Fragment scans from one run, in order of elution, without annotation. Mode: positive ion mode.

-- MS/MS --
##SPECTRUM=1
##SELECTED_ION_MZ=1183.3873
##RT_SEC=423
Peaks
- 289.152 | 0.08
- 614.330 | 0.03
- 713.406 | 0.06
- 831.034 | 0.06
- 902.470 | 0.03
- 937.114 | 0.10
- 993.650 | 0.11
- 994.153 | 0.04
- 1050.185 | 0.06
- 1050.692 | 0.03
- 1087.345 | 0.09
- 1087.651 | 0.03
- 1087.689 | 0.03
- 1120.363 | 0.22
- 1120.685 | 0.17
- 1123.719 | 0.09
- 1139.697 | 0.08
- 1173.259 | 0.07
- 1173.806 | 0.06
- 1177.708 | 0.09
- 1178.049 | 0.07
- 1183.383 | 1.00

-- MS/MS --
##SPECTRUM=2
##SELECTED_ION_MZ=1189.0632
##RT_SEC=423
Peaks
- 289.149 | 0.09
- 614.324 | 0.05
- 803.414 | 0.04
- 937.104 | 0.12
- 937.637 | 0.05
- 993.640 | 0.06
- 1050.191 | 0.08
- 1050.716 | 0.07
- 1087.329 | 0.04
- 1087.694 | 0.04
- 1120.349 | 0.26
- 1120.695 | 0.28
- 1123.724 | 0.04
- 1124.226 | 0.04
- 1124.251 | 0.05
- 1139.707 | 0.05
- 1173.283 | 0.07
- 1173.761 | 0.06
- 1177.689 | 0.06
- 1178.046 | 0.05
- 1183.387 | 0.93
- 1183.723 | 1.00

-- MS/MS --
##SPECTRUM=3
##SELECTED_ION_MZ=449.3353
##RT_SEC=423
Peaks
- 59.064 | 0.45
- 449.340 | 1.00

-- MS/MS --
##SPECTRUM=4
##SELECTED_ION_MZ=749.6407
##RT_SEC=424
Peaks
- 184.073 | 0.44
- 185.076 | 0.16
- 186.077 | 0.14
- 285.244 | 0.02
- 313.274 | 0.56
- 314.277 | 0.48
- 341.303 | 0.02
- 342.307 | 0.02
- 551.502 | 0.22
- 552.506 | 1.00
- 569.513 | 0.06
- 570.515 | 0.32
- 732.572 | 0.04

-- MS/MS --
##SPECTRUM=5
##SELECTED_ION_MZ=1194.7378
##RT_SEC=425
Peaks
- 259.170 | 0.10
- 260.173 | 0.09
- 927.517 | 0.09
- 937.093 | 0.09
- 993.628 | 0.08
- 994.149 | 0.10
- 1050.211 | 0.08
- 1050.695 | 0.21
- 1087.312 | 0.10
- 1087.659 | 0.08
- 1120.361 | 0.26
- 1120.707 | 0.29
- 1139.366 | 0.11
- 1173.263 | 0.08
- 1177.739 | 0.09
- 1178.033 | 0.11
- 1183.381 | 1.00
- 1183.689 | 0.14
- 1183.732 | 0.84
- 1189.056 | 0.13
- 1189.398 | 0.18
- 1194.740 | 0.12

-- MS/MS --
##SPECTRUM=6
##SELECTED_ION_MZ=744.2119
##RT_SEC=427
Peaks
- 184.072 | 0.13
- 603.530 | 1.00
- 725.590 | 0.02

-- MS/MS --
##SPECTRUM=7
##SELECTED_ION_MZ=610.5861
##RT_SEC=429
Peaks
- 59.062 | 0.12
- 252.266 | 0.04
- 264.268 | 0.25
- 282.278 | 0.04
- 312.260 | 0.02
- 562.560 | 0.07
- 574.553 | 0.20
- 575.495 | 0.05
- 592.566 | 0.72
- 593.489 | 0.02
- 610.585 | 1.00

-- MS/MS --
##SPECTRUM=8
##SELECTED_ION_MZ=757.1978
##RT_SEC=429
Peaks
- 252.265 | 0.17
- 253.274 | 0.08
- 264.267 | 0.54
- 265.273 | 0.77
- 266.274 | 0.25
- 283.280 | 0.11
- 305.305 | 0.12
- 564.563 | 0.28
- 574.554 | 0.38
- 575.555 | 0.23
- 575.584 | 0.10
- 576.561 | 1.00
- 577.522 | 0.10
- 577.570 | 0.27
- 579.566 | 0.15
- 587.551 | 0.19
- 593.564 | 0.17
- 594.577 | 0.40
- 594.615 | 0.10
- 595.590 | 0.41
- 614.554 | 0.09
- 616.556 | 0.06

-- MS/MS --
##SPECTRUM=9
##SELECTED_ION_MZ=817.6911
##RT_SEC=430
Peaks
- 184.073 | 0.43
- 185.073 | 0.04
- 592.579 | 0.03
- 620.599 | 0.03
- 632.572 | 0.20
- 638.621 | 0.03
- 702.548 | 0.03
- 730.540 | 0.03
- 730.576 | 0.04
- 754.598 | 0.03
- 754.619 | 0.04
- 754.643 | 0.03
- 759.634 | 1.00
- 760.589 | 0.09
- 761.589 | 0.94
- 772.629 | 0.02
- 782.636 | 0.04
- 800.647 | 0.03

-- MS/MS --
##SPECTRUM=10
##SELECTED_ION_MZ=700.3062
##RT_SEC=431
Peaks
- 264.262 | 0.50
- 339.295 | 1.00
- 390.275 | 0.15
- 390.293 | 0.31
- 559.487 | 0.55

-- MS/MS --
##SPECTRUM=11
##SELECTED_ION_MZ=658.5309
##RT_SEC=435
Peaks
- 171.120 | 0.02
- 175.147 | 0.02
- 185.138 | 0.02
- 189.171 | 0.02
- 203.178 | 0.03
- 264.261 | 0.02
- 269.236 | 0.06
- 287.235 | 0.10
- 337.275 | 0.59
- 339.286 | 0.05
- 359.262 | 0.02
- 361.272 | 0.16
- 451.432 | 0.04
- 527.465 | 0.03
- 527.475 | 0.02
- 528.469 | 0.03
- 605.304 | 0.06
- 623.468 | 0.02
- 623.503 | 0.21
- 640.529 | 0.06
- 641.510 | 0.42
- 658.534 | 1.00

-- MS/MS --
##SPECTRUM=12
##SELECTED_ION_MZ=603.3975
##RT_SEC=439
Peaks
- 603.308 | 0.20
- 603.540 | 1.00
- 603.599 | 0.18

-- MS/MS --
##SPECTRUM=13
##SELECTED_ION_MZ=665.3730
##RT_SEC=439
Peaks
- 159.078 | 0.05
- 215.145 | 0.12
- 223.053 | 0.03
- 241.061 | 0.07
- 241.071 | 0.04
- 259.073 | 0.05
- 271.205 | 0.10
- 279.117 | 0.09
- 297.129 | 0.06
- 315.128 | 0.04
- 335.177 | 0.13
- 353.180 | 0.04
- 361.114 | 0.04
- 493.190 | 0.03
- 511.200 | 0.07
- 549.258 | 0.09
- 567.263 | 0.53
- 605.316 | 0.46
- 623.326 | 1.00
- 647.617 | 0.19
- 648.582 | 0.03
- 665.372 | 0.64

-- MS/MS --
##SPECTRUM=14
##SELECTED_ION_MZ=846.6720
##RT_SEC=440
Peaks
- 184.073 | 0.11
- 661.606 | 0.04
- 788.617 | 1.00

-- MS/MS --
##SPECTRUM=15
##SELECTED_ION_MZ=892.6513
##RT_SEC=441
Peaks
- 184.073 | 0.03
- 264.269 | 0.07
- 307.297 | 0.02
- 589.559 | 0.09
- 614.624 | 0.07
- 632.630 | 0.15
- 650.633 | 0.03
- 650.660 | 0.02
- 707.602 | 0.04
- 794.691 | 0.68
- 808.631 | 0.01
- 810.571 | 0.02
- 810.605 | 0.04
- 812.698 | 0.18
- 836.621 | 0.02
- 856.628 | 0.01
- 874.620 | 0.04
- 874.665 | 0.02
- 892.643 | 1.00

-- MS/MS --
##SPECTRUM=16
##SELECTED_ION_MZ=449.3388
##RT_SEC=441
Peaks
- 59.062 | 0.30
- 59.074 | 0.07
- 449.334 | 1.00

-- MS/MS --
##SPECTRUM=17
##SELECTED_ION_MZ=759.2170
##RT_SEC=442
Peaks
- 184.073 | 0.47
- 252.265 | 0.02
- 264.268 | 0.16
- 265.271 | 0.19
- 266.272 | 0.09
- 548.576 | 0.02
- 559.553 | 0.04
- 560.572 | 0.11
- 561.569 | 0.02
- 576.574 | 0.07
- 577.577 | 0.15
- 578.577 | 0.36
- 579.577 | 0.06
- 596.591 | 0.04
- 739.629 | 0.04
- 740.626 | 1.00
- 741.633 | 0.32

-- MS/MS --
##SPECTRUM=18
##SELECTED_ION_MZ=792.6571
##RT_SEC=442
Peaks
- 184.073 | 0.37
- 185.075 | 0.16
- 186.078 | 0.14
- 187.079 | 0.03
- 376.256 | 0.03
- 417.352 | 0.03
- 577.570 | 0.03
- 594.578 | 0.06
- 595.589 | 0.35
- 605.550 | 0.06
- 606.537 | 0.04
- 606.557 | 0.02
- 607.554 | 0.28
- 607.588 | 0.04
- 612.592 | 0.21
- 613.595 | 0.83
- 637.580 | 0.02
- 651.540 | 0.32
- 734.577 | 0.04
- 747.580 | 0.03
- 775.647 | 1.00

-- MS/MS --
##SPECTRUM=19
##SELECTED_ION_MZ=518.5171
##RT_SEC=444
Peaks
- 89.058 | 0.03
- 89.070 | 0.04
- 133.093 | 0.02
- 151.097 | 0.46
- 319.289 | 0.15
- 333.296 | 0.05
- 381.296 | 0.11
- 518.521 | 1.00

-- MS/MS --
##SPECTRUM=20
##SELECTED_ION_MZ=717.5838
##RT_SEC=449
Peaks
- 184.071 | 0.08
- 280.295 | 0.03
- 293.287 | 0.04
- 294.285 | 0.04
- 325.274 | 0.12
- 326.277 | 0.14
- 339.288 | 1.00
- 340.292 | 0.97
- 378.276 | 0.57
- 379.280 | 0.45
- 392.291 | 0.08
- 393.293 | 0.07
- 452.314 | 0.03
- 462.300 | 0.06
- 463.305 | 0.07
- 575.526 | 0.03
- 575.554 | 0.03
- 576.540 | 0.54
- 699.552 | 0.12

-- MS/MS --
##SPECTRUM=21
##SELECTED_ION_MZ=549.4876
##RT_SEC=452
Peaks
- 264.273 | 0.10
- 265.267 | 0.05
- 265.279 | 0.04
- 549.485 | 1.00

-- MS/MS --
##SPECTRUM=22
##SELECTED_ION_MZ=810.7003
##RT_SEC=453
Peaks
- 184.072 | 0.05
- 262.253 | 0.05
- 263.255 | 0.05
- 264.266 | 0.06
- 265.272 | 0.05
- 605.546 | 0.03
- 611.597 | 0.02
- 612.598 | 0.08
- 627.532 | 0.09
- 628.602 | 0.04
- 629.607 | 0.11
- 630.609 | 0.31
- 648.622 | 0.05
- 669.581 | 0.03
- 751.531 | 0.17
- 791.657 | 0.03
- 792.661 | 1.00

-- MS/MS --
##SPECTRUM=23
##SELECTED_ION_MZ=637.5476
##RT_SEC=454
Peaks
- 149.134 | 0.08
- 173.136 | 0.02
- 203.183 | 0.08
- 260.246 | 0.06
- 270.237 | 0.02
- 271.233 | 0.06
- 288.247 | 0.30
- 289.244 | 0.11
- 307.296 | 0.02
- 313.283 | 0.30
- 314.270 | 0.38
- 315.282 | 0.47
- 316.283 | 0.32
- 364.264 | 0.10
- 367.318 | 0.16
- 602.508 | 0.25
- 602.546 | 0.06
- 602.579 | 0.09
- 619.605 | 0.09
- 620.526 | 0.63
- 637.556 | 1.00

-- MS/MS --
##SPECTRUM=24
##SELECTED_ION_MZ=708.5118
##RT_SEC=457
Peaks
- 383.140 | 0.02
- 439.195 | 0.03
- 495.257 | 0.12
- 551.330 | 0.15
- 567.564 | 0.03
- 607.392 | 0.19
- 663.459 | 0.46
- 667.221 | 0.01
- 667.245 | 0.03
- 706.263 | 0.02
- 708.505 | 1.00

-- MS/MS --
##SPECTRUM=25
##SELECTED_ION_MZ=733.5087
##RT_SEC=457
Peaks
- 71.062 | 0.21
- 184.070 | 0.17
- 309.301 | 0.12
- 339.285 | 0.53
- 340.291 | 0.94
- 341.296 | 1.00
- 342.301 | 0.44
- 365.264 | 0.09
- 367.313 | 0.07
- 368.339 | 0.09
- 392.296 | 0.17
- 393.290 | 0.50
- 394.299 | 0.52
- 395.299 | 0.19
- 464.303 | 0.13
- 465.303 | 0.06
- 590.553 | 0.18
- 591.546 | 0.18
- 591.573 | 0.07
- 592.564 | 0.55
- 715.563 | 0.07
- 733.515 | 0.83

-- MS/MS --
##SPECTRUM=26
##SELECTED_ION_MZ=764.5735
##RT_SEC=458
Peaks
- 101.107 | 0.01
- 102.128 | 0.10
- 184.074 | 0.04
- 185.079 | 0.01
- 495.273 | 0.03
- 551.327 | 0.05
- 579.534 | 0.02
- 584.579 | 0.01
- 607.387 | 0.10
- 663.452 | 0.37
- 764.576 | 1.00

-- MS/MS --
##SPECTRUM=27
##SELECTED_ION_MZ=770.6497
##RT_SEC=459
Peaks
- 250.254 | 0.03
- 252.271 | 0.03
- 264.268 | 0.22
- 282.278 | 0.02
- 560.588 | 0.05
- 572.576 | 0.13
- 590.583 | 0.46
- 608.598 | 0.10
- 629.551 | 0.07
- 711.538 | 0.05
- 752.637 | 1.00
- 770.640 | 0.83

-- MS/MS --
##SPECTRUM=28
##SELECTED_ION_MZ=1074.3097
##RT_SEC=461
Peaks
- 356.094 | 0.75
- 357.059 | 0.25
- 357.090 | 1.00
- 445.123 | 0.28
- 446.138 | 0.56
- 1039.265 | 0.43

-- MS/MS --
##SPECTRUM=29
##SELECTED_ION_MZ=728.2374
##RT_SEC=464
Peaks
- 292.308 | 0.02
- 305.292 | 0.04
- 308.297 | 0.03
- 337.270 | 0.04
- 339.289 | 1.00
- 390.277 | 0.47
- 392.290 | 0.03
- 462.304 | 0.09
- 464.317 | 0.04
- 550.643 | 0.03
- 587.535 | 0.36
- 710.545 | 0.03

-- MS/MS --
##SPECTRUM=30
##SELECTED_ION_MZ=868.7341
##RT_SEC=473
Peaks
- 59.063 | 0.02
- 184.073 | 0.01
- 264.268 | 0.03
- 612.607 | 0.03
- 630.616 | 0.10
- 648.628 | 0.02
- 792.671 | 0.25
- 810.683 | 0.08
- 865.958 | 0.01
- 868.733 | 1.00

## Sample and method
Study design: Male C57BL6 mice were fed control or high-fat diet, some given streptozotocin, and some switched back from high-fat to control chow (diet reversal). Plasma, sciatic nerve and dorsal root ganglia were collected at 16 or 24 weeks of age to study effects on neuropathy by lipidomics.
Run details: run type: pooled QC
Data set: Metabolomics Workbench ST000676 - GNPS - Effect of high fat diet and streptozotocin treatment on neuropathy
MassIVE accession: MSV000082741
